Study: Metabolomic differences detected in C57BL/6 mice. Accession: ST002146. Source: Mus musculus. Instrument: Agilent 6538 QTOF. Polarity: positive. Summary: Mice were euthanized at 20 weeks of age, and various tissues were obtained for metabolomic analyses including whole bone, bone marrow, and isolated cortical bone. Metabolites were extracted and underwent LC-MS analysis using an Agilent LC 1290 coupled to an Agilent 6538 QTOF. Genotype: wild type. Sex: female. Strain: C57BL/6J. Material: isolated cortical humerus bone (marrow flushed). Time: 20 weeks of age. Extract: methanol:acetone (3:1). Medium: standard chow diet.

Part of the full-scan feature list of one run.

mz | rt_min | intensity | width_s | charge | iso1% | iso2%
260.942 | 22.35 | 1.6e3 | 41 | - | - | -
344.861 | 22.35 | 1.4e3 | 60 | - | - | -
453.164 | 22.37 | 2.5e3 | 20 | - | - | -
410.847 | 22.37 | 2.2e3 | 12 | - | - | -
233.911 | 22.37 | 1.6e3 | 8 | - | - | -
274.876 | 22.37 | 1.3e3 | 37 | - | - | -
206.890 | 22.39 | 3.9e3 | 50 | - | - | -
208.886 | 22.39 | 2.6e3 | 30 | - | - | -
379.913 | 22.39 | 1.9e3 | 18 | - | - | -
326.870 | 22.39 | 1.5e3 | 14 | - | - | -
547.840 | 22.39 | 1.4e3 | 26 | - | - | -
286.900 | 22.39 | 1.3e3 | 29 | - | - | -
726.802 | 22.39 | 1.3e3 | 20 | - | - | -
291.870 | 22.39 | 1.3e3 | 11 | - | - | -
421.903 | 22.39 | 1.2e3 | 12 | - | - | -
240.171 | 22.42 | 1.5e3 | 8 | - | - | -
128.952 | 22.42 | 1.3e3 | 30 | - | - | -
588.807 | 22.44 | 1.9e3 | 16 | - | - | -
338.337 | 22.44 | 1.7e3 | 52 | - | - | -
310.303 | 22.44 | 1.6e3 | 29 | - | - | -
563.812 | 22.44 | 1.5e3 | 25 | - | - | -
231.058 | 22.44 | 1.4e3 | 11 | - | - | -
171.146 | 22.44 | 1.4e3 | 31 | - | - | -
709.819 | 22.46 | 2.6e3 | 12 | - | - | -
464.885 | 22.46 | 1.6e3 | 18 | - | - | -
320.855 | 22.46 | 1.4e3 | 20 | - | - | -
550.620 | 22.48 | 3.9e3 | 60 | - | - | -
213.144 | 22.48 | 3.0e3 | 49 | - | - | -
410.854 | 22.48 | 2.4e3 | 15 | - | - | -
505.852 | 22.48 | 2.3e3 | 26 | - | - | -
355.279 | 22.48 | 1.9e3 | 56 | - | - | -
385.287 | 22.48 | 1.6e3 | 57 | - | - | -
835.761 | 22.48 | 1.5e3 | 50 | - | - | -
119.123 | 22.48 | 1.4e3 | 57 | - | - | -
769.769 | 22.48 | 1.2e3 | 12 | - | - | -
324.322 | 22.48 | 1.2e3 | 23 | - | - | -
447.901 | 22.51 | 3.9e3 | 45 | - | - | -
332.325 | 22.51 | 2.3e3 | 59 | - | - | -
184.108 | 22.51 | 1.2e3 | 42 | - | - | -
282.271 | 22.53 | 2.3e3 | 16 | - | - | -
185.887 | 22.53 | 1.6e3 | 31 | - | - | -
548.826 | 22.53 | 1.5e3 | 11 | - | - | -
326.373 | 22.53 | 1.4e3 | 38 | - | - | -
699.783 | 22.53 | 1.3e3 | 40 | - | - | -
103.127 | 22.53 | 1.2e3 | 8 | - | - | -
462.862 | 22.55 | 2.0e3 | 22 | - | - | -
175.952 | 22.55 | 1.9e3 | 64 | - | - | -
218.103 | 22.55 | 1.6e3 | 89 | - | - | -
190.918 | 22.55 | 1.5e3 | 40 | - | - | -
668.844 | 22.55 | 1.2e3 | 25 | - | - | -
615.828 | 22.55 | 1.2e3 | 15 | - | - | -
420.882 | 22.57 | 6.6e3 | 16 | - | - | -
252.871 | 22.57 | 2.6e3 | 37 | - | - | -
616.813 | 22.57 | 1.4e3 | 16 | - | - | -
711.813 | 22.57 | 1.3e3 | 38 | - | - | -
930.757 | 22.57 | 1.2e3 | 14 | - | - | -
215.119 | 22.60 | 4.0e3 | 76 | - | - | -
412.844 | 22.60 | 2.6e3 | 15 | - | - | -
273.160 | 22.60 | 2.2e3 | 54 | - | - | -
551.624 | 22.60 | 1.9e3 | 67 | - | - | -
306.158 | 22.60 | 1.6e3 | 25 | - | - | -
767.773 | 22.60 | 1.4e3 | 56 | - | - | -
631.802 | 22.60 | 1.4e3 | 35 | - | - | -
837.757 | 22.60 | 1.3e3 | 30 | - | - | -
121.964 | 22.60 | 1.2e3 | 33 | - | - | -
267.113 | 22.60 | 1.2e3 | 11 | - | - | -
312.033 | 22.60 | 1.2e3 | 14 | - | - | -
285.329 | 22.62 | 4.0e3 | 56 | - | - | -
489.882 | 22.62 | 2.7e3 | 50 | - | - | -
709.810 | 22.62 | 2.4e3 | 14 | - | - | -
505.860 | 22.62 | 2.3e3 | 15 | - | - | -
189.134 | 22.62 | 1.8e3 | 42 | - | - | -
203.061 | 22.62 | 1.5e3 | 16 | - | - | -
291.116 | 22.62 | 1.4e3 | 56 | - | - | -
447.283 | 22.62 | 1.2e3 | 23 | - | - | -
878.726 | 22.62 | 1.2e3 | 38 | - | - | -
231.053 | 22.64 | 2.2e3 | 19 | - | - | -
233.906 | 22.64 | 2.1e3 | 15 | - | - | -
557.874 | 22.64 | 2.0e3 | 44 | - | - | -
430.382 | 22.64 | 1.7e3 | 50 | - | - | -
971.737 | 22.64 | 1.5e3 | 44 | - | - | -
304.292 | 22.64 | 1.4e3 | 15 | - | - | -
888.764 | 22.64 | 1.3e3 | 16 | - | - | -
997.750 | 22.64 | 1.2e3 | 16 | - | - | -
876.730 | 22.64 | 1.2e3 | 46 | - | - | -
133.956 | 22.67 | 3.2e3 | 20 | - | - | -
573.840 | 22.67 | 2.8e3 | 49 | - | - | -
163.125 | 22.67 | 2.0e3 | 29 | - | - | -
1158.694 | 22.67 | 1.4e3 | 19 | - | - | -
640.812 | 22.67 | 1.3e3 | 49 | - | - | -
368.417 | 22.69 | 3.2e3 | 75 | - | - | -
709.819 | 22.69 | 2.7e3 | 25 | - | - | -
548.818 | 22.69 | 2.5e3 | 11 | - | - | -
394.876 | 22.69 | 2.2e3 | 41 | - | - | -
298.340 | 22.69 | 1.8e3 | 83 | - | - | -
705.573 | 22.69 | 1.7e3 | 27 | - | - | -
320.855 | 22.69 | 1.6e3 | 15 | - | - | -
930.775 | 22.69 | 1.3e3 | 25 | - | - | -
658.817 | 22.69 | 1.2e3 | 27 | - | - | -
404.912 | 22.71 | 5.3e3 | 23 | - | - | -
369.258 | 22.71 | 2.0e3 | 15 | - | - | -
148.932 | 22.71 | 1.6e3 | 38 | - | - | -
641.825 | 22.73 | 2.9e3 | 16 | - | - | -
410.847 | 22.73 | 2.6e3 | 15 | - | - | -
845.789 | 22.73 | 2.4e3 | 69 | - | - | -
786.826 | 22.73 | 1.9e3 | 15 | - | - | -
898.783 | 22.73 | 1.8e3 | 10 | - | - | -
955.755 | 22.73 | 1.8e3 | 35 | - | - | -
199.125 | 22.73 | 1.8e3 | 40 | - | - | -
217.923 | 22.73 | 1.7e3 | 22 | - | - | -
872.817 | 22.73 | 1.7e3 | 22 | - | - | -
903.747 | 22.73 | 1.5e3 | 48 | - | - | -
929.749 | 22.73 | 1.3e3 | 20 | - | - | -
819.786 | 22.73 | 1.3e3 | 29 | - | - | -
139.100 | 22.76 | 7.5e3 | 8 | - | - | -
598.842 | 22.76 | 5.6e3 | 90 | - | - | -
379.913 | 22.76 | 2.9e3 | 60 | - | - | -
462.870 | 22.76 | 2.3e3 | 18 | - | - | -
342.862 | 22.76 | 1.9e3 | 61 | - | - | -
928.731 | 22.76 | 1.6e3 | 19 | - | - | -
724.778 | 22.76 | 1.3e3 | 23 | - | - | -
546.823 | 22.78 | 3.0e3 | 83 | - | - | -
421.896 | 22.78 | 2.1e3 | 46 | - | - | -
231.058 | 22.78 | 1.5e3 | 8 | - | - | -
1008.769 | 22.78 | 1.5e3 | 20 | - | - | -
600.835 | 22.78 | 1.5e3 | 8 | - | - | -
778.798 | 22.78 | 1.3e3 | 8 | - | - | -
540.887 | 22.80 | 7.2e3 | 8 | - | - | -
104.104 | 22.80 | 4.3e3 | 91 | - | - | -
422.875 | 22.80 | 4.2e3 | 125 | - | - | -
734.812 | 22.80 | 2.3e3 | 12 | - | - | -
412.851 | 22.80 | 2.2e3 | 23 | - | - | -
548.826 | 22.80 | 2.0e3 | 8 | - | - | -
312.040 | 22.80 | 1.5e3 | 7 | - | - | -
996.724 | 22.80 | 1.5e3 | 72 | - | - | -
399.305 | 22.80 | 1.4e3 | 91 | - | - | -
792.758 | 22.80 | 1.4e3 | 23 | - | - | -
159.965 | 22.80 | 1.4e3 | 29 | - | - | -
846.813 | 22.80 | 1.3e3 | 15 | - | - | -
1050.751 | 22.80 | 1.3e3 | 18 | - | - | -
1107.713 | 22.80 | 1.2e3 | 38 | - | - | -
930.756 | 22.80 | 1.2e3 | 11 | - | - | -
530.855 | 22.82 | 3.3e3 | 82 | - | - | -
693.843 | 22.82 | 2.5e3 | 90 | - | - | -
478.838 | 22.82 | 2.4e3 | 79 | - | - | -
913.777 | 22.82 | 2.2e3 | 89 | - | - | -
480.834 | 22.82 | 2.0e3 | 42 | - | - | -
532.885 | 22.82 | 1.3e3 | 22 | - | - | -
614.810 | 22.85 | 3.4e3 | 53 | - | - | -
981.762 | 22.85 | 1.9e3 | 83 | - | - | -
703.865 | 22.85 | 1.5e3 | 8 | - | - | -
668.853 | 22.85 | 1.5e3 | 14 | - | - | -
887.780 | 22.85 | 1.4e3 | 26 | - | - | -
1253.700 | 22.85 | 1.3e3 | 12 | - | - | -
1159.724 | 22.85 | 1.2e3 | 19 | 1 | 107 | -
1081.700 | 22.85 | 1.2e3 | 16 | - | - | -
146.093 | 22.85 | 1.2e3 | 8 | - | - | -
515.882 | 22.87 | 3.5e3 | 37 | - | - | -
625.854 | 22.87 | 3.2e3 | 61 | - | - | -
161.101 | 22.87 | 2.0e3 | 20 | - | - | -
776.800 | 22.87 | 1.9e3 | 23 | - | - | -
860.756 | 22.87 | 1.6e3 | 19 | - | - | -
1023.742 | 22.87 | 1.5e3 | 23 | - | - | -
116.106 | 22.89 | 3.3e3 | 56 | - | - | -
818.770 | 22.89 | 3.1e3 | 94 | - | - | -
761.829 | 22.89 | 2.0e3 | 50 | - | - | -
1007.769 | 22.89 | 1.7e3 | 72 | - | - | -
940.789 | 22.89 | 1.6e3 | 35 | - | - | -
847.788 | 22.89 | 1.4e3 | 33 | - | - | -
1200.681 | 22.89 | 1.4e3 | 44 | 1 | 67 | -
1101.750 | 22.89 | 1.3e3 | 11 | - | - | -
802.797 | 22.92 | 3.1e3 | 91 | - | - | -
1048.741 | 22.92 | 1.9e3 | 30 | - | - | -
326.889 | 22.92 | 1.9e3 | 18 | - | - | -
862.786 | 22.92 | 1.7e3 | 56 | - | - | -
175.030 | 22.94 | 3.1e3 | 27 | - | - | -
777.799 | 22.94 | 2.8e3 | 72 | - | - | -
557.866 | 22.94 | 1.9e3 | 45 | - | - | -
505.860 | 22.94 | 1.8e3 | 14 | - | - | -
1039.713 | 22.94 | 1.5e3 | 23 | - | - | -
1034.772 | 22.94 | 1.4e3 | 14 | - | - | -
1133.719 | 22.94 | 1.2e3 | 33 | - | - | -
166.133 | 22.96 | 7.5e3 | 11 | - | - | -
295.147 | 22.96 | 3.1e3 | 109 | - | - | -
252.965 | 22.96 | 1.7e3 | 10 | - | - | -
939.784 | 22.96 | 1.3e3 | 74 | - | - | -
650.852 | 22.96 | 1.3e3 | 10 | - | - | -
666.822 | 22.98 | 3.5e3 | 98 | - | - | -
752.785 | 22.98 | 2.4e3 | 45 | - | - | -
684.795 | 22.98 | 2.2e3 | 82 | - | - | -
982.768 | 22.98 | 1.2e3 | 14 | - | - | -
803.813 | 22.98 | 1.2e3 | 12 | - | - | -
1050.760 | 22.98 | 1.2e3 | 19 | - | - | -
1006.757 | 23.01 | 3.3e3 | 104 | - | - | -
410.847 | 23.01 | 3.0e3 | 37 | - | - | -
829.814 | 23.01 | 1.9e3 | 50 | - | - | -
616.804 | 23.01 | 1.8e3 | 31 | - | - | -
1226.696 | 23.01 | 1.8e3 | 95 | - | - | -
871.802 | 23.01 | 1.5e3 | 68 | - | - | -
242.277 | 23.01 | 1.4e3 | 11 | - | - | -
